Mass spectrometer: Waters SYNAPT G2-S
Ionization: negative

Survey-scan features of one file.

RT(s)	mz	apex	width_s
480	251.175	2.1e2	21
480	410.220	2.1e2	24
480	510.375	1.8e2	21
480	134.080	1.6e2	15
483	397.284	4.5e2	24
483	239.174	4.0e2	35
483	639.521	3.6e2	23
483	202.035	2.9e2	50
483	453.454	2.9e2	24
483	267.207	2.8e2	18
483	259.082	2.8e2	24
483	315.232	2.5e2	44
483	963.738	2.5e2	24
483	598.574	2.3e2	24
483	363.275	2.3e2	24
483	145.965	2.2e2	21
483	115.020	2.2e2	18
483	349.258	2.1e2	24
483	475.235	2.1e2	24
483	187.082	2.0e2	24
483	281.223	2.0e2	21
483	335.242	2.0e2	21
483	196.103	1.9e2	24
483	411.441	1.9e2	21
483	220.189	1.9e2	24
483	168.067	1.8e2	24
483	655.491	1.7e2	26
483	231.975	1.7e2	18
483	117.959	1.5e2	21
483	336.281	1.4e2	24
483	413.293	1.3e2	24
486	297.293	4.4e2	24
486	159.905	4.0e2	24
486	253.263	3.7e2	24
486	138.054	3.6e2	24
486	101.963	3.4e2	21
486	257.086	3.1e2	24
486	279.280	3.0e2	21
486	292.996	2.9e2	24
486	385.248	2.8e2	24
486	1176.879	2.8e2	12
486	425.420	2.7e2	24
486	113.957	2.5e2	24
486	128.961	2.3e2	21
486	166.963	2.3e2	24
486	461.219	2.3e2	24
486	157.048	2.2e2	24
486	365.253	2.1e2	24
486	304.964	2.1e2	24
486	253.190	2.1e2	21
486	408.248	2.0e2	15
486	309.257	1.9e2	12
486	219.145	1.9e2	24
486	730.512	1.7e2	21
486	639.552	1.7e2	24
486	135.078	1.7e2	15
489	126.937	4.3e2	24
489	205.012	3.9e2	24
489	104.005	3.5e2	24
489	120.008	3.4e2	24
489	295.277	3.2e2	24
489	382.236	3.1e2	38
489	267.191	2.9e2	24
489	283.203	2.6e2	18
489	431.246	2.5e2	18
489	181.029	2.5e2	24
489	310.979	2.5e2	21
489	658.471	2.4e2	24
489	395.302	2.2e2	37
489	613.465	2.2e2	21
489	209.028	2.0e2	24
489	260.155	1.9e2	24
489	840.565	1.5e2	24
496	117.952	1.5e2	50
499	353.177	3.9e2	24
499	294.984	3.7e2	24
499	367.265	3.1e2	24
499	202.024	3.1e2	24
499	737.521	2.8e2	24
499	258.088	2.7e2	35
499	295.262	2.5e2	24
499	219.134	2.5e2	21
499	612.352	2.3e2	24
499	333.169	2.3e2	35
499	806.451	2.3e2	18
499	198.022	2.3e2	24
499	237.110	2.2e2	18
499	431.223	2.2e2	24
499	571.385	2.1e2	24
499	165.049	1.9e2	24
499	156.923	1.8e2	12
499	231.963	1.5e2	24
499	291.116	1.4e2	21
502	335.260	4.4e2	24
502	724.544	3.9e2	24
502	219.207	3.8e2	24
502	224.835	3.3e2	24
502	241.079	3.3e2	24
502	249.183	3.2e2	24
502	241.176	3.2e2	24
502	377.310	3.0e2	24
502	255.096	2.7e2	24
502	425.400	2.6e2	18
502	425.295	2.5e2	24
502	195.169	2.4e2	21
502	639.483	2.3e2	24
502	341.179	2.3e2	24
502	342.235	2.1e2	21
502	369.211	2.0e2	24
502	227.161	2.0e2	24
502	152.063	2.0e2	24
502	282.286	1.9e2	18
502	424.215	1.9e2	24
502	354.237	1.8e2	24
502	295.187	1.7e2	49
502	263.163	1.5e2	21
502	514.359	1.3e2	21
505	242.976	4.4e2	24
505	205.001	4.0e2	24
505	126.931	3.6e2	24
505	136.890	3.1e2	24
505	287.101	3.0e2	24
505	487.341	3.0e2	24
505	269.246	3.0e2	24
505	316.982	3.0e2	24
505	343.248	2.9e2	24
505	384.195	2.8e2	24
505	219.014	2.8e2	18
505	357.197	2.7e2	21
505	421.263	2.7e2	24
505	349.240	2.7e2	21
505	310.964	2.6e2	21
505	466.345	2.4e2	24
505	453.432	2.1e2	18
505	311.257	1.9e2	24
505	347.152	1.8e2	24
505	613.434	1.8e2	21
505	544.348	1.8e2	24
505	249.148	1.7e2	21
505	327.291	1.6e2	18
505	114.961	1.6e2	24
505	217.143	1.6e2	18
505	285.205	1.5e2	15
505	616.391	1.2e2	18
508	491.396	3.3e2	21
508	351.219	3.3e2	21
508	363.256	3.0e2	24
508	310.210	3.0e2	35
508	658.437	3.0e2	24
508	491.379	2.8e2	21
508	267.179	2.8e2	24
508	505.373	2.8e2	24
508	120.001	2.8e2	24
508	128.954	2.8e2	21
508	195.096	2.7e2	24
508	153.006	2.6e2	18
508	104.001	2.5e2	24
508	457.353	2.4e2	18
508	285.240	2.3e2	21
508	242.113	2.1e2	24
508	113.951	2.1e2	24
508	236.941	2.0e2	24
508	315.289	1.8e2	18
508	209.115	1.8e2	24
508	245.117	1.6e2	21
508	161.005	1.5e2	18
508	337.271	1.4e2	12
511	279.196	4.2e2	24
511	379.305	3.9e2	24
511	966.707	3.8e2	15
511	279.266	3.3e2	24
511	397.263	3.2e2	24
511	341.145	3.1e2	24
511	135.998	3.0e2	24
511	239.160	2.8e2	24
511	212.942	2.7e2	18
511	124.066	2.6e2	24
511	382.214	2.6e2	24
511	365.234	2.5e2	24
511	181.019	2.4e2	29
511	653.537	2.4e2	24
511	172.013	2.4e2	24
511	145.958	2.2e2	24
511	475.212	2.2e2	24
511	162.922	2.1e2	21
511	199.055	2.0e2	24
511	143.008	2.0e2	21
511	131.018	1.9e2	29
511	471.370	1.9e2	15
511	377.194	1.8e2	21
511	263.200	1.8e2	21
511	410.199	1.7e2	24
511	157.960	1.6e2	21
511	443.339	1.6e2	24
511	354.256	1.5e2	35
515	180.060	4.5e2	24
515	791.527	4.2e2	24
515	203.091	4.1e2	24
515	187.970	3.6e2	24
515	233.187	3.5e2	24
